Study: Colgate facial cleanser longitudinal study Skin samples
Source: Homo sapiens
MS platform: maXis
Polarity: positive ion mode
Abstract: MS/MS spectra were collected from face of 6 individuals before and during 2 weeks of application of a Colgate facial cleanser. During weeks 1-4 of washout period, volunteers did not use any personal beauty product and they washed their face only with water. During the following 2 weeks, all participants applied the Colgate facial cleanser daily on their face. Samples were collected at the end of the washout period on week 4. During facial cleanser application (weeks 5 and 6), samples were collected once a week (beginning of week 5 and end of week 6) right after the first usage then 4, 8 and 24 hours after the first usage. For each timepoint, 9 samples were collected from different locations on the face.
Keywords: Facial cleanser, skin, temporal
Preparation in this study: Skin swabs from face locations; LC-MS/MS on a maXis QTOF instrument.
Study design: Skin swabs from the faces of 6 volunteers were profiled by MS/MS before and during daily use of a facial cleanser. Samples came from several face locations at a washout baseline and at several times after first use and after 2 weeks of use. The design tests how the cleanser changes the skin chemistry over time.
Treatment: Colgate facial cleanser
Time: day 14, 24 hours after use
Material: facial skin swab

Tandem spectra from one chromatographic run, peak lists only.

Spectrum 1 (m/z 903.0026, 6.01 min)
strong (>30%): 903.0066 901.0001 286.9637
medium (5-30%): 828.9960 827.0082 824.9964 750.9948 748.9922 656.9695 642.9993 568.9742 566.9783 564.9884 487.0166 485.0152 472.9678 470.9666 458.9838 456.9881 394.9622 391.0022 382.9739 380.9793 364.9702 346.9788 318.9547 314.9926 304.9731 301.0173 293.0130 290.9178 288.9598 238.9865 225.0083 217.0013 210.9514

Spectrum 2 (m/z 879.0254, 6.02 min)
strong (>30%): 217.0027
medium (5-30%): 879.0170 807.0143 805.0179 803.0071 467.0032 445.0238 401.0045 371.0179 369.0186 359.0001 325.0043 296.9640 295.0114 293.0084 282.9895 206.9828 188.9727
weak (<5%): 804.0165 651.0054 620.9928 556.9879 553.0150 542.9994 477.0091 447.0286 435.0102 404.9653 390.9992 383.0001 314.9753 284.9839 264.9876 248.9859 211.0739 154.1282

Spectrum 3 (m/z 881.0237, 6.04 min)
strong (>30%): 881.0237 293.0123 217.0028
medium (5-30%): 879.0419 805.0212 575.2840 543.0046 466.9989 447.0227 445.0251 402.0034 401.0086 372.9761 371.0188 369.0172 358.9965 325.0040 314.9796 306.9955 296.9698 295.0095 294.0126 282.9911 218.0060 206.9833 198.9929 188.9756
weak (<5%): 807.0216 803.0038 498.9811 479.0064 455.3404 418.9961 403.0115 360.9945 284.9809

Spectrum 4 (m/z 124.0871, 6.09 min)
strong (>30%): 124.0859
medium (5-30%): 107.0541 105.9532

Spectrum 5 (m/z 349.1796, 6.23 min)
strong (>30%): 349.1787
medium (5-30%): 331.1948 329.2432 327.1978 327.1556 324.2222 323.2339 306.2118 254.1526 232.1048 222.1315 213.0519 171.1335 123.0790
weak (<5%): 209.1260

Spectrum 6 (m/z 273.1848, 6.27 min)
strong (>30%): 273.1873 255.1806
medium (5-30%): 257.1761 256.1879 241.1633 240.1613 213.1119 209.0542 173.1453 158.0668 157.0986 111.1151
weak (<5%): 258.2629 258.2432 256.2270 185.0968 175.1129 113.0393

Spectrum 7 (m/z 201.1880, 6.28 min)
strong (>30%): 201.1841
medium (5-30%): 163.1444 145.1144 142.1588 137.0591 117.0874 103.0742 98.0629 89.0571
weak (<5%): 121.1042

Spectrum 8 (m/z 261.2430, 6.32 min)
strong (>30%): 107.0698
medium (5-30%): 244.2125 243.1605 155.1773 121.1037 113.1272 108.0720

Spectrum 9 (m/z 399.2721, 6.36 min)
strong (>30%): 399.2715
medium (5-30%): 296.3015
weak (<5%): 363.2833 341.2842 337.8389 299.1452 297.3127 293.2094 281.2454 260.1488 199.0739 187.0236 177.1262 149.1303 85.0271

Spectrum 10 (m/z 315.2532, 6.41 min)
strong (>30%): 315.2492 296.2532 223.2019 149.0624 111.0788 105.0300
medium (5-30%): 313.1401 298.2516 297.2461 285.1803 274.8279 241.2213 225.2153 224.2071 217.1814 213.1245 205.1986 185.1124 165.1275 150.0651 136.1178 125.1308 123.1150 111.1186 95.0892

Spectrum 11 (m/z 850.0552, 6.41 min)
strong (>30%): 850.0453 807.9972
medium (5-30%): 810.0122 808.9918 675.9912 543.9544 451.9539
weak (<5%): 847.5818 847.4579 829.0772 693.9921 677.0012 655.9811 583.9656 563.9744 440.0130 426.3243 408.9958 383.9451 371.0035 369.9815 358.9332 345.1610 342.9135 324.3337 319.9314 299.9077 297.9129 262.2162 249.8943 248.9154 246.9183 246.1343 231.1008 228.9074 201.1421

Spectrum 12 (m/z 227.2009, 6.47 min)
strong (>30%): 227.1976 209.1894
medium (5-30%): 210.1906 210.0815 191.1804 185.1523 171.1308 109.0981 107.0857 97.0998

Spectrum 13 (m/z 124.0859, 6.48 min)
strong (>30%): 124.0861
medium (5-30%): 124.0350 123.9635 123.9497 123.1155

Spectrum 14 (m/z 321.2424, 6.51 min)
strong (>30%): 321.2427 319.2265
medium (5-30%): 303.2561 279.1078 277.2529 241.1984 172.1456 135.1145 109.0980
weak (<5%): 259.1951 239.2306

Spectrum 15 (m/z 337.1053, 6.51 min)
strong (>30%): 337.1100
medium (5-30%): 324.1035 320.2663 319.1804 277.1798 159.1115
weak (<5%): 335.2556 320.1700 319.2159 310.8554 279.2374 191.0164 177.9416

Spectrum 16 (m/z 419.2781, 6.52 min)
strong (>30%): 419.2776
medium (5-30%): 417.3645 417.3059 417.1964 340.2874 336.0050 333.3489 298.2753 297.2701 292.1300 271.1911 251.1516 227.1653 207.1457 176.1015 149.0150 133.0859 133.0624
weak (<5%): 417.3983 400.9892 397.1644 382.2929 333.6758 283.1747

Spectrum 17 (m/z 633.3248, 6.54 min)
strong (>30%): 633.3233
medium (5-30%): 513.3823
weak (<5%): 631.3696 617.4194 597.4102 559.9901 553.4446 553.3647 552.4282 515.3746 514.3836 455.3408 439.2480 423.3076 401.2325 397.2024 346.2735 343.2092 337.1070 335.2160 310.1390 309.1378 307.2097 283.1149 269.2436 263.1340 249.1416 243.1191 241.0919 240.1601 222.1558 205.1215 184.0738 183.2134 165.1161 149.0168

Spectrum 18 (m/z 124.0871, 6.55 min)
strong (>30%): 124.0876
medium (5-30%): 124.0426
weak (<5%): 124.4884

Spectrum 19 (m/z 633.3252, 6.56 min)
strong (>30%): 633.3215
medium (5-30%): 553.4270 513.3729
weak (<5%): 631.4343 555.4233 554.4730 554.4374 553.3621 515.3873 514.3686 497.3435 485.2797 457.3320 429.2418 374.2219 365.1974 341.1895 318.1731 283.1116 273.1583 257.0670 253.1537 250.2256 247.1576 243.1200 221.1373 209.1683 204.1203 199.1213 187.1193 177.1136 175.0970 163.0733 133.0844 115.0772 104.0652

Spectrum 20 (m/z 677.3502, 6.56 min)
strong (>30%): 677.3450
medium (5-30%): 597.4460 558.3964 557.3979
weak (<5%): 675.4108 675.3770 662.4758 598.4584 597.3812 577.4051 503.2964 487.3266 469.3469 377.2592 375.1507 366.2857 325.2365 303.1527 303.0683 300.1574 287.1485 283.2516 283.1762 279.2261 265.0986 264.1934 243.1269 195.0088 189.1222 187.1481 179.1797 175.1081 165.0916 163.1133 135.1211 133.0828

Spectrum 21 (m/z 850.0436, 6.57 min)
strong (>30%): 807.9977
medium (5-30%): 850.0419 809.0081 655.9830 563.9677 543.9626 471.2356 449.2528 369.2904
weak (<5%): 751.5074 676.9796 675.9992 675.9667 564.9393 451.9363 450.2570 449.9464 441.9996 431.9470 423.2906 411.9542 405.2255 359.9388 347.9874 339.9310 325.2834 322.2567 319.9285 275.2092 254.1616 250.9092 248.9133 245.9334 236.9584 228.9029 161.0277

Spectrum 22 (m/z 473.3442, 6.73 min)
strong (>30%): 473.3457 471.2360 391.3441 195.1217
medium (5-30%): 392.3445 177.1127 133.0861
weak (<5%): 471.3405 457.3272 421.3566 393.2074 392.2789 351.2015 347.2224 237.1519 205.0195 197.2214 196.1207 184.0732 127.1437 111.1186 107.0821 99.1139

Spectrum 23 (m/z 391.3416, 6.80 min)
strong (>30%): 391.3453 195.1204 133.0865
medium (5-30%): 389.2498 389.1984 357.2841 347.2625 330.2740 329.2704 317.1606 312.2768 285.2858 285.2103 273.1938 256.2405 241.2594 237.2252 209.1131 196.1231 191.1398 185.0427 167.0334 163.1468 159.1131 139.1551 129.0523 117.0555 95.0819 89.0587
weak (<5%): 367.7448 347.3156 333.3078 295.2557 271.1456 99.1106

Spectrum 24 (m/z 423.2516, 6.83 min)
strong (>30%): 423.2453 180.9879
medium (5-30%): 421.3685 421.2420 386.2183 383.1985 368.1874 367.1864 366.3200 350.1699 349.1789 312.1337 311.1249 303.1975 294.1133 293.1193 281.1497 255.0658 240.1480 237.0553 227.1252 215.1856 189.1708 183.1668 182.9940 175.1143 173.1174 163.0039 162.9803 160.1200 153.0929 133.0842 117.0648 108.0863
weak (<5%): 296.1987 254.9091

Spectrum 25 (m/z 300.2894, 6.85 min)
strong (>30%): 300.2849 268.2584
medium (5-30%): 298.3235 269.2635 247.2453 243.2384 241.2113 239.2320 171.1339
weak (<5%): 283.2215 282.2428 281.2434 281.1642 268.2203 267.1534 264.2413 263.2718 263.2416 222.2241 211.2094 132.0899 121.0988 101.0573

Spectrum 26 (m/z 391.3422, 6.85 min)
strong (>30%): 391.3473 195.1281 177.1150 133.0880
medium (5-30%): 377.3231 373.0852 337.1939 333.2927 329.2264 327.1519 309.2015 296.2646 295.2704 291.1532 265.1094 159.0165 151.0994 149.0225 121.1009

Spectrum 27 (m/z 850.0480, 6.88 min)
strong (>30%): 850.0427 807.9942
medium (5-30%): 848.3633 809.0054 770.6640 693.9924 675.9859 560.3058 560.2681 559.2827 534.0147 515.2567 511.4055 502.3513 457.3439 411.9431 350.9679 320.9395 319.9410 299.9305 256.9712 235.1275 228.9186 227.1438 178.1123 95.0864
weak (<5%): 551.9902 529.2814 528.9598 461.9909 458.9661 435.2152 432.9419 327.1664 247.9294 236.9809

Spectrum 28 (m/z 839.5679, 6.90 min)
strong (>30%): 839.5777
weak (<5%): 837.5477 837.4993 835.6191 808.0216 785.2100 781.5969 601.3491 583.3123 575.2776 559.2921 517.3926 515.2678 510.2965 509.2762 484.3286 413.2276 381.2903 381.2676 370.3935 353.1647 329.1768 283.2630 283.1782 279.1942 271.0993 227.1294 221.1324 215.1114 203.1427 179.1059 177.1160 172.1370 166.0612 145.0755 109.0648

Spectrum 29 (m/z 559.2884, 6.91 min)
strong (>30%): 559.2889 479.3956
medium (5-30%): 480.3948 283.1776 177.1103
weak (<5%): 482.4094 481.4105 480.3369 479.3388 455.3302 440.3427 439.3387 436.0849 386.9633 385.9792 330.3062 286.2916 285.2784 284.1732 279.1694 243.1150 241.2553 214.0574 195.1228 171.1359 159.1223 147.1155 147.0958 142.9370 135.0774 133.0852 125.1175 105.0714

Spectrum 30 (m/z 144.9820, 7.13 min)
strong (>30%): 144.9811 121.9643
medium (5-30%): 132.0887 131.9595
weak (<5%): 122.9730
